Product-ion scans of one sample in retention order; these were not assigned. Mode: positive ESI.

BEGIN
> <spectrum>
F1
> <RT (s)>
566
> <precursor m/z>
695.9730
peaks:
82.1087 : 32
87.0454 : 96
107.9677 : 33
117.0975 : 41
142.9617 : 35
197.0795 : 29
203.1289 : 55
213.0137 : 30
365.1067 : 100
399.2346 : 31
399.3260 : 33
403.0247 : 40
457.2784 : 43
533.3275 : 32
647.9360 : 30
675.4608 : 55
693.4460 : 33
693.6181 : 32
END

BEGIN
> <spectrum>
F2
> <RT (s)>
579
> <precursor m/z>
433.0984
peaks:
101.0602 : 9
120.0937 : 9
128.9632 : 9
158.0865 : 9
158.9658 : 15
162.9140 : 8
172.1030 : 10
177.0149 : 11
184.8918 : 27
185.8945 : 9
212.2332 : 7
231.1504 : 8
346.3083 : 7
365.1109 : 100
366.1163 : 13
387.3282 : 13
430.4570 : 7
431.1640 : 8
END

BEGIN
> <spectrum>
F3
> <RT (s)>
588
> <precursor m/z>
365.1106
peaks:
85.9579 : 7
90.9776 : 9
97.1011 : 7
109.1037 : 7
137.0993 : 6
149.0276 : 7
159.0904 : 9
184.8910 : 17
185.0455 : 6
198.9950 : 7
203.1186 : 6
226.9613 : 6
229.0128 : 7
305.0916 : 6
327.2341 : 8
347.0991 : 15
347.1748 : 7
365.1108 : 100
END

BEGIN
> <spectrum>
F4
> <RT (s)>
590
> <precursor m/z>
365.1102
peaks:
107.0927 : 10
135.0073 : 8
139.1129 : 8
158.9643 : 12
167.0760 : 8
168.1157 : 7
177.0962 : 8
184.8906 : 18
204.0574 : 8
226.9568 : 8
249.1874 : 7
292.2236 : 10
305.0880 : 12
305.1470 : 9
306.0907 : 9
331.3549 : 8
347.1004 : 11
365.1111 : 100
END

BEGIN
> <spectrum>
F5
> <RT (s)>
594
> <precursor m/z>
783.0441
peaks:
87.0459 : 90
117.0924 : 26
123.0439 : 19
145.0899 : 45
175.1373 : 21
197.1207 : 30
200.1239 : 33
203.1308 : 100
233.1793 : 21
319.2175 : 22
341.2043 : 19
365.1101 : 35
390.3052 : 19
417.2452 : 26
707.4774 : 19
762.5056 : 26
765.5096 : 19
780.5195 : 21
END

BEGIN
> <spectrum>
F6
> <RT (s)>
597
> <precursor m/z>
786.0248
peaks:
87.0463 : 35
147.0010 : 18
153.0168 : 19
157.1222 : 18
184.8923 : 18
185.1158 : 19
193.1637 : 20
200.1267 : 21
203.1267 : 29
215.1508 : 20
243.1650 : 19
261.1755 : 19
279.1878 : 21
285.8252 : 21
417.2516 : 28
622.3346 : 21
762.9993 : 21
786.0200 : 100
END

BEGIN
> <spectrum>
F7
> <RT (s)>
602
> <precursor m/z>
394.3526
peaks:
90.9785 : 1
91.1257 : 1
106.0697 : 1
119.0875 : 1
134.0988 : 24
135.1001 : 3
150.0721 : 1
158.9689 : 1
184.8935 : 1
190.0410 : 1
237.1553 : 1
269.3291 : 1
282.2260 : 1
322.2567 : 4
323.2660 : 5
324.2625 : 1
356.2526 : 1
394.3532 : 100
END

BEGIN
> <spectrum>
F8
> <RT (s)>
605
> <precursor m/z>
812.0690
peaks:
87.0468 : 100
115.0787 : 20
117.0903 : 21
145.0877 : 23
175.1367 : 27
200.1231 : 20
203.1302 : 42
206.1417 : 16
229.1547 : 24
233.1752 : 17
261.1727 : 31
319.2175 : 29
341.1996 : 22
399.2392 : 18
475.3039 : 18
515.3271 : 20
765.5150 : 22
810.5266 : 18
END

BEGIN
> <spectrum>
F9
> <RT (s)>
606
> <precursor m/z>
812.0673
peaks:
87.0449 : 100
117.0936 : 100
145.0884 : 39
175.1379 : 58
200.1247 : 94
203.1302 : 89
229.1427 : 40
234.1790 : 34
255.1552 : 36
341.2050 : 48
352.9041 : 33
359.2091 : 33
417.2557 : 86
475.2906 : 34
533.3419 : 58
573.3744 : 38
591.3860 : 48
707.4549 : 38
END

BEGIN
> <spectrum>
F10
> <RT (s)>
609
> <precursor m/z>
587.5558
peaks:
99.0857 : 5
101.0623 : 9
120.9909 : 4
135.0034 : 4
158.9668 : 6
184.8889 : 6
184.9847 : 4
186.1316 : 4
202.9008 : 4
216.9292 : 9
218.9309 : 4
229.1244 : 4
255.9449 : 4
302.8254 : 4
365.1104 : 7
390.3055 : 4
585.5101 : 4
587.5565 : 100
END

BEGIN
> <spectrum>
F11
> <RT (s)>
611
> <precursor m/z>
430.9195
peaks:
90.9787 : 33
93.0753 : 10
96.9387 : 10
123.1212 : 10
123.9497 : 11
158.9693 : 25
166.0962 : 10
184.8957 : 13
190.9079 : 11
198.0766 : 11
226.9521 : 13
261.0682 : 10
311.3001 : 11
365.1107 : 100
366.1168 : 17
412.3330 : 11
429.2940 : 22
429.3416 : 14
END

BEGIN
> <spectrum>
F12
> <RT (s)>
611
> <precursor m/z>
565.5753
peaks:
107.9690 : 13
158.9661 : 26
177.0198 : 22
226.9534 : 37
267.0509 : 15
281.3019 : 19
282.2831 : 100
283.2883 : 24
299.3084 : 30
309.3225 : 17
309.3481 : 12
310.3152 : 94
311.3181 : 38
326.9808 : 13
327.3412 : 18
329.3466 : 12
365.1071 : 16
397.2758 : 17
END

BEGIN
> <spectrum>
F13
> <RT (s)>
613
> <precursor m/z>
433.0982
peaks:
90.9788 : 17
101.0623 : 5
110.0735 : 8
147.1169 : 5
158.9669 : 9
159.0454 : 5
172.1163 : 5
177.0135 : 6
184.8932 : 8
226.9516 : 9
252.8801 : 6
267.0574 : 10
299.1696 : 5
365.1113 : 100
366.1150 : 13
431.2755 : 8
431.3278 : 6
431.3929 : 7
END

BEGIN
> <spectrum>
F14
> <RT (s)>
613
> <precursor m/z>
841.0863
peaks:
87.0465 : 82
88.0588 : 32
108.0867 : 37
117.0937 : 74
145.0873 : 33
157.1242 : 42
203.1331 : 100
205.1124 : 34
221.1491 : 34
233.1818 : 54
261.1735 : 69
278.2887 : 35
315.0923 : 43
365.1169 : 50
399.2353 : 35
487.2898 : 33
534.3293 : 36
573.3669 : 42
END

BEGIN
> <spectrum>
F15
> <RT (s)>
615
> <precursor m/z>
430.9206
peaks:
88.0496 : 11
90.9765 : 15
107.9794 : 10
135.0128 : 9
158.9650 : 36
165.0951 : 20
177.0162 : 12
198.0739 : 9
203.0766 : 10
226.9550 : 23
267.0474 : 10
296.1862 : 9
320.1622 : 9
364.9347 : 10
365.1112 : 100
386.3105 : 9
429.2835 : 11
429.3293 : 13
END

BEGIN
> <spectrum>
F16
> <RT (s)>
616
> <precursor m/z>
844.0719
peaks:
87.0457 : 23
107.9670 : 13
145.0910 : 12
157.1254 : 12
200.1243 : 11
203.1298 : 16
226.9559 : 14
229.1457 : 8
253.7619 : 7
261.1734 : 8
341.1982 : 20
365.1083 : 12
417.2538 : 15
475.2924 : 8
515.3182 : 8
649.4239 : 7
766.5129 : 8
844.0682 : 100
END

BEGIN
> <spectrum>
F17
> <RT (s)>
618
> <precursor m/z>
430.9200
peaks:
90.9768 : 17
133.0933 : 15
158.9703 : 58
159.9921 : 13
177.0163 : 28
184.8931 : 11
191.1103 : 13
207.2076 : 12
226.9604 : 11
252.8792 : 12
327.2290 : 12
331.2073 : 11
333.2000 : 12
365.1095 : 100
366.1129 : 13
369.2077 : 15
429.2864 : 31
429.3745 : 13
END

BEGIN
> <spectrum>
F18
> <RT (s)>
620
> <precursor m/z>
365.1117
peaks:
90.9767 : 12
158.9683 : 12
159.1183 : 7
163.0032 : 8
172.0999 : 9
176.1217 : 8
184.8937 : 25
187.0767 : 8
190.1123 : 8
197.1322 : 9
207.1818 : 8
226.9572 : 9
227.0299 : 8
231.1087 : 8
305.0853 : 9
309.1470 : 7
327.2365 : 9
365.1089 : 100
END

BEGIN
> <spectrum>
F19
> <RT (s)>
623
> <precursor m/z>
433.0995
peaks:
90.9770 : 24
91.0536 : 11
158.9657 : 22
161.0237 : 12
164.1115 : 9
177.0136 : 10
184.8917 : 23
205.1268 : 8
226.9551 : 18
251.1592 : 10
324.2332 : 8
351.2205 : 9
365.1130 : 100
366.1178 : 32
430.3073 : 16
431.2048 : 10
431.2686 : 14
431.3485 : 9
END

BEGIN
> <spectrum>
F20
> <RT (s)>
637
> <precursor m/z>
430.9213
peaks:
90.9766 : 25
107.9660 : 24
116.9970 : 11
119.0920 : 13
158.9676 : 51
161.0248 : 13
165.9300 : 13
177.0105 : 17
213.0079 : 12
226.9546 : 15
261.9557 : 12
303.6982 : 14
312.3009 : 14
327.2352 : 20
365.1130 : 100
366.1128 : 31
429.2861 : 17
429.3187 : 23
END

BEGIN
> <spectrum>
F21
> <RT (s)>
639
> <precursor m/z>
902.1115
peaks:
87.0453 : 79
145.0903 : 40
200.1243 : 45
203.1324 : 74
226.9592 : 57
229.1470 : 36
230.9895 : 25
258.1673 : 33
261.1764 : 45
343.2016 : 26
417.2482 : 30
457.2792 : 37
479.3108 : 29
533.3325 : 28
707.4586 : 33
766.5215 : 27
893.7737 : 33
902.1173 : 100
END

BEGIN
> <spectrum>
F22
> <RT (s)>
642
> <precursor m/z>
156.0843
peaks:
66.0423 : 7
80.0513 : 15
97.0778 : 13
104.0531 : 18
116.0595 : 9
127.0563 : 10
128.0621 : 19
129.0719 : 18
141.0590 : 9
143.0848 : 8
154.0737 : 10
154.1440 : 11
156.0853 : 100
END

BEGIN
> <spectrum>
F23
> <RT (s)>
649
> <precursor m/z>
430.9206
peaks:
120.0919 : 9
158.9671 : 27
164.0829 : 12
165.0953 : 33
166.0938 : 20
177.0162 : 8
177.0941 : 9
203.0540 : 9
205.1267 : 17
226.9552 : 10
240.2451 : 9
258.7739 : 9
267.0514 : 10
365.1135 : 100
365.9418 : 8
366.1191 : 8
428.3127 : 10
429.3248 : 31
END

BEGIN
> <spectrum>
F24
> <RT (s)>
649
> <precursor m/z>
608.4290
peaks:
107.9712 : 2
112.0786 : 2
136.0055 : 2
147.0182 : 2
177.0200 : 2
200.9554 : 2
210.1193 : 2
226.9574 : 2
240.0982 : 2
285.0816 : 2
309.2800 : 2
311.7706 : 2
320.8812 : 2
385.2681 : 2
401.2611 : 2
606.3923 : 2
606.4445 : 2
608.4291 : 100
END

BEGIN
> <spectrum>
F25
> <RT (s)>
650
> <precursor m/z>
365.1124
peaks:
90.9782 : 39
104.9948 : 10
109.9778 : 11
135.0036 : 8
151.0538 : 8
154.0837 : 8
158.0895 : 9
158.9663 : 23
162.9969 : 14
175.0025 : 11
222.1053 : 9
226.9592 : 22
279.1387 : 9
297.1073 : 8
297.1895 : 8
347.0951 : 20
363.2279 : 13
365.1100 : 100
END

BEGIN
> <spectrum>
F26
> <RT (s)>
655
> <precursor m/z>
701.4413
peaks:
104.8584 : 10
158.9714 : 12
159.1210 : 8
177.0174 : 12
177.1179 : 7
226.9580 : 18
250.0392 : 8
313.1973 : 8
342.9919 : 10
355.0797 : 8
451.3393 : 9
645.3767 : 100
645.4771 : 12
646.3802 : 47
647.3785 : 8
698.4713 : 10
699.4974 : 8
701.4362 : 12
END

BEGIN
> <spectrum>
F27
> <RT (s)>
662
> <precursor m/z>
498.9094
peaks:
90.9773 : 34
91.9798 : 19
148.9867 : 18
158.9667 : 100
163.0008 : 20
186.1237 : 19
198.0991 : 19
203.0709 : 21
226.9541 : 63
231.0980 : 19
236.9963 : 16
267.0577 : 16
285.0446 : 16
309.2380 : 21
327.1895 : 17
365.1109 : 49
430.0336 : 17
495.3227 : 23
END

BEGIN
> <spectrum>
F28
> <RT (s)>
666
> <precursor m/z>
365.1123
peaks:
87.0490 : 13
90.9778 : 52
96.0893 : 13
129.9837 : 9
137.0601 : 11
160.0526 : 9
163.0007 : 20
163.0796 : 9
165.1065 : 9
185.0433 : 11
190.9054 : 9
226.9564 : 28
252.0487 : 13
276.2007 : 10
305.1375 : 9
327.2293 : 10
363.2508 : 10
365.1120 : 100
END

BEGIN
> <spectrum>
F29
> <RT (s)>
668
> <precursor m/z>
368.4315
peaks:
64.0735 : 8
95.0981 : 7
102.0942 : 5
122.1461 : 7
125.0344 : 5
135.0054 : 7
162.9993 : 12
184.8891 : 6
184.9837 : 5
213.0135 : 5
213.1325 : 6
222.2297 : 5
289.3026 : 6
301.1793 : 5
324.3300 : 7
331.1857 : 5
366.1109 : 11
368.4305 : 100
END

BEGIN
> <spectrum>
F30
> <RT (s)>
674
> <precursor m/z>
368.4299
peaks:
88.1129 : 8
97.0659 : 11
127.1100 : 10
135.0044 : 8
135.1189 : 10
139.1178 : 9
148.9878 : 10
158.9703 : 11
162.9997 : 17
172.0948 : 10
184.8957 : 9
185.8957 : 8
235.0934 : 15
240.1000 : 8
301.1431 : 10
324.3323 : 20
338.1783 : 9
368.4294 : 100
END

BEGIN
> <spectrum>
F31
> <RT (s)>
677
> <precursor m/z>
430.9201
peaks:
88.0756 : 6
90.9796 : 13
101.0623 : 13
116.0826 : 6
156.0837 : 6
158.9687 : 31
177.0163 : 10
189.0447 : 6
193.0948 : 7
193.1611 : 6
226.9540 : 9
287.1491 : 6
347.0966 : 8
365.1104 : 100
366.1162 : 17
387.2874 : 7
429.2875 : 13
429.3198 : 22
END

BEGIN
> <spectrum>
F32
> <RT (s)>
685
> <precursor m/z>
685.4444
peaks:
307.1439 : 1
343.2285 : 1
440.2168 : 1
497.2816 : 1
538.7451 : 1
551.3312 : 1
553.3463 : 1
608.3848 : 1
609.4133 : 1
665.4647 : 1
685.4454 : 100
END

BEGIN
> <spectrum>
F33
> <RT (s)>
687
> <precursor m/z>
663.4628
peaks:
158.9686 : 4
226.9554 : 9
383.1457 : 10
384.1472 : 6
439.2090 : 29
440.2133 : 7
495.2726 : 100
496.2773 : 17
496.3226 : 6
497.2796 : 6
551.3357 : 44
552.3368 : 11
553.3393 : 4
607.4000 : 18
608.3982 : 14
609.4042 : 5
661.4545 : 6
663.4635 : 9
END

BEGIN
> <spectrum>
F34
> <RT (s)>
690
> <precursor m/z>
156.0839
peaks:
78.0330 : 7
80.0494 : 7
88.0737 : 7
111.9775 : 7
112.0806 : 8
117.0635 : 6
128.0648 : 4
129.0732 : 17
129.0989 : 11
130.0946 : 10
139.8597 : 4
143.0751 : 8
154.0699 : 9
154.1402 : 5
156.0835 : 100
END

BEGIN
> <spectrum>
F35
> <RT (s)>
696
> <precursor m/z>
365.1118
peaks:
90.9779 : 35
104.9988 : 8
157.1085 : 12
158.9655 : 28
161.0211 : 9
162.9992 : 26
205.0848 : 9
213.0133 : 20
231.0982 : 9
232.1052 : 9
274.1887 : 8
297.1206 : 9
304.8593 : 9
305.0941 : 9
319.1703 : 9
319.1951 : 11
321.1692 : 10
365.1107 : 100
END

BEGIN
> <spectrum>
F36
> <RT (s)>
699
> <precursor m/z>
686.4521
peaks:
158.9711 : 28
203.1307 : 28
226.9513 : 38
239.0569 : 24
255.1694 : 22
317.2094 : 22
319.2377 : 25
341.1750 : 25
356.2261 : 25
392.2596 : 25
398.0446 : 22
423.2582 : 23
511.3272 : 25
533.3410 : 32
534.2419 : 24
540.3656 : 24
675.9633 : 26
686.4525 : 100
END

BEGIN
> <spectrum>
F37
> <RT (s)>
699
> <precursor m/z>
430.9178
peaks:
84.0537 : 11
87.0431 : 10
90.9773 : 42
146.0001 : 10
158.9656 : 64
167.9946 : 10
185.0482 : 10
213.0115 : 10
226.9546 : 41
306.6803 : 12
330.1800 : 12
361.1576 : 10
365.1109 : 100
366.1218 : 11
428.3066 : 19
429.2465 : 17
429.2888 : 16
429.3568 : 12
END

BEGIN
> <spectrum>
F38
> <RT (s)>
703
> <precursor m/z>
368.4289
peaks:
95.0513 : 6
102.9776 : 8
134.0303 : 6
135.0055 : 10
139.1246 : 6
148.0052 : 8
163.0006 : 11
171.1499 : 6
184.8944 : 5
185.1590 : 6
222.8993 : 6
301.2323 : 7
312.1523 : 6
324.3365 : 11
325.2104 : 10
327.2317 : 14
366.1118 : 9
368.4303 : 100
END

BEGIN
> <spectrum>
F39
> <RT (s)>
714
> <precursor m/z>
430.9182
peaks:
88.9993 : 10
90.9796 : 13
97.0675 : 12
123.0788 : 9
158.9641 : 36
181.1503 : 18
190.1033 : 9
226.9577 : 31
295.0946 : 11
331.2275 : 9
338.1662 : 10
356.4276 : 10
365.1104 : 100
366.1169 : 16
374.2458 : 11
387.3022 : 9
429.2848 : 23
429.3230 : 39
END

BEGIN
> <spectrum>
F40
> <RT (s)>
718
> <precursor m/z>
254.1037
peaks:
49.0069 : 11
87.0460 : 100
88.0493 : 9
101.0601 : 29
102.0624 : 11
117.8884 : 10
129.9923 : 11
141.0043 : 10
152.1180 : 9
158.0850 : 9
172.1009 : 67
173.1001 : 19
184.9858 : 10
186.1135 : 12
196.0614 : 14
210.1048 : 10
210.2274 : 9
212.2407 : 9
END

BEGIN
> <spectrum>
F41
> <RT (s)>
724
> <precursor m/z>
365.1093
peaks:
90.9785 : 14
130.0874 : 8
132.8934 : 8
141.1765 : 7
158.9659 : 13
160.9182 : 11
160.9737 : 7
162.9989 : 23
167.9995 : 8
181.9995 : 11
191.0309 : 8
213.0087 : 7
215.1417 : 9
226.9545 : 20
247.1360 : 7
301.2699 : 8
317.2050 : 8
365.1081 : 100
END

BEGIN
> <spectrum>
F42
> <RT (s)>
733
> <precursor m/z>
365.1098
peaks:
90.9781 : 27
100.0732 : 10
135.0018 : 10
148.9981 : 10
158.9652 : 37
160.0316 : 10
161.0244 : 23
162.9995 : 16
189.0550 : 10
199.0730 : 11
203.0501 : 10
226.9508 : 15
305.2088 : 12
325.2241 : 10
327.2347 : 11
337.7604 : 10
347.1016 : 12
365.1104 : 100
END

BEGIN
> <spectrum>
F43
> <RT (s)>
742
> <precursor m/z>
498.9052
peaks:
45.9984 : 9
90.9765 : 10
158.9667 : 38
161.0168 : 9
163.0734 : 11
164.9573 : 9
172.0964 : 14
195.1100 : 8
226.9566 : 19
268.1110 : 9
271.1250 : 9
275.0373 : 10
364.8641 : 10
365.1086 : 100
365.1755 : 9
383.2551 : 9
496.5770 : 11
497.3329 : 11
END

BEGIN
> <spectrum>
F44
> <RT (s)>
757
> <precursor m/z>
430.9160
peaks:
90.9776 : 39
97.0261 : 12
101.0669 : 11
131.9778 : 10
158.9656 : 61
159.9657 : 13
163.0046 : 10
199.1116 : 12
213.0182 : 14
216.9348 : 12
226.9545 : 46
241.0912 : 13
338.9587 : 12
365.1077 : 100
366.1072 : 14
428.2991 : 12
429.2754 : 19
429.4080 : 12
END

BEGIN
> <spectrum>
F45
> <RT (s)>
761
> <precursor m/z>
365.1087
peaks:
67.9684 : 8
90.9772 : 13
135.0034 : 8
158.9649 : 24
161.0285 : 8
162.9982 : 8
187.0047 : 8
226.9538 : 17
241.1221 : 8
243.0985 : 9
276.2447 : 8
305.0804 : 11
309.1203 : 8
317.1755 : 8
317.2427 : 8
347.0929 : 10
348.0994 : 8
365.1086 : 100
END

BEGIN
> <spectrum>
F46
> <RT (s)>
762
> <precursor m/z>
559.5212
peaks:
140.1128 : 2
158.9649 : 2
173.0213 : 3
175.0322 : 2
177.0133 : 3
197.0777 : 2
216.9702 : 3
217.0810 : 3
284.2677 : 2
309.8826 : 2
351.2291 : 2
365.1055 : 3
457.2884 : 2
471.5574 : 2
491.1602 : 2
515.3159 : 4
533.4072 : 3
559.5208 : 100
END

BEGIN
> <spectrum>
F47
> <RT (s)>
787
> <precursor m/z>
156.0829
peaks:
67.0211 : 5
73.0281 : 12
77.0486 : 10
95.1185 : 6
104.0551 : 9
112.0776 : 9
118.0734 : 12
127.0709 : 8
128.0618 : 14
129.0662 : 9
130.0700 : 13
141.0577 : 9
145.0638 : 7
154.0682 : 12
156.0823 : 100
END

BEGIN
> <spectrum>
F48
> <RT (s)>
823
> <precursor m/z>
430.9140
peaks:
90.9769 : 26
107.9676 : 9
124.9638 : 13
140.9698 : 10
158.9653 : 84
160.0076 : 9
161.0200 : 16
162.9149 : 9
180.9534 : 9
198.9956 : 11
226.9530 : 29
245.0848 : 9
365.1078 : 100
384.0582 : 10
428.3065 : 9
429.1433 : 12
429.2859 : 27
429.3203 : 29
END

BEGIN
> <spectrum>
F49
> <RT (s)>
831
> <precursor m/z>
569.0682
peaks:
90.9760 : 23
158.9643 : 44
162.9985 : 19
177.0140 : 70
226.9511 : 22
230.9828 : 20
245.0019 : 15
259.0217 : 12
267.0442 : 69
268.0492 : 16
289.0301 : 12
296.9968 : 14
335.0307 : 28
357.0236 : 14
365.1062 : 100
366.1112 : 12
403.0221 : 36
566.6269 : 13
END

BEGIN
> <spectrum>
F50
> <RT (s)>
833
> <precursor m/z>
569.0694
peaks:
90.9767 : 19
117.0942 : 15
158.9665 : 27
161.0198 : 11
177.0156 : 25
189.0143 : 12
193.1060 : 12
200.9490 : 10
207.0241 : 13
225.0117 : 11
226.9510 : 34
245.0001 : 11
267.0463 : 87
284.9901 : 10
312.9858 : 11
335.0328 : 12
365.1055 : 100
403.0180 : 39
END

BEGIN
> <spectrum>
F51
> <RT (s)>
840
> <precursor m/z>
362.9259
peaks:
90.9778 : 100
149.1107 : 46
154.9734 : 49
158.9655 : 58
161.0172 : 47
185.0593 : 45
186.8837 : 42
194.0878 : 41
203.0549 : 68
213.0126 : 48
217.1646 : 43
226.9503 : 88
231.0811 : 41
277.1850 : 48
319.2191 : 45
346.2708 : 49
347.0974 : 42
361.3707 : 72
END

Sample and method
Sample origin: Homo sapiens
Acquired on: maXis
Study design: Untargeted LC-MS metabolomics of human breast milk samples to detect maternal drugs and dietary compounds in milk. The runs are milk samples from mothers plus blanks; there is no experimental group design.
Material: breast milk
Method: RPLC positive mode, maXis impact HD
Data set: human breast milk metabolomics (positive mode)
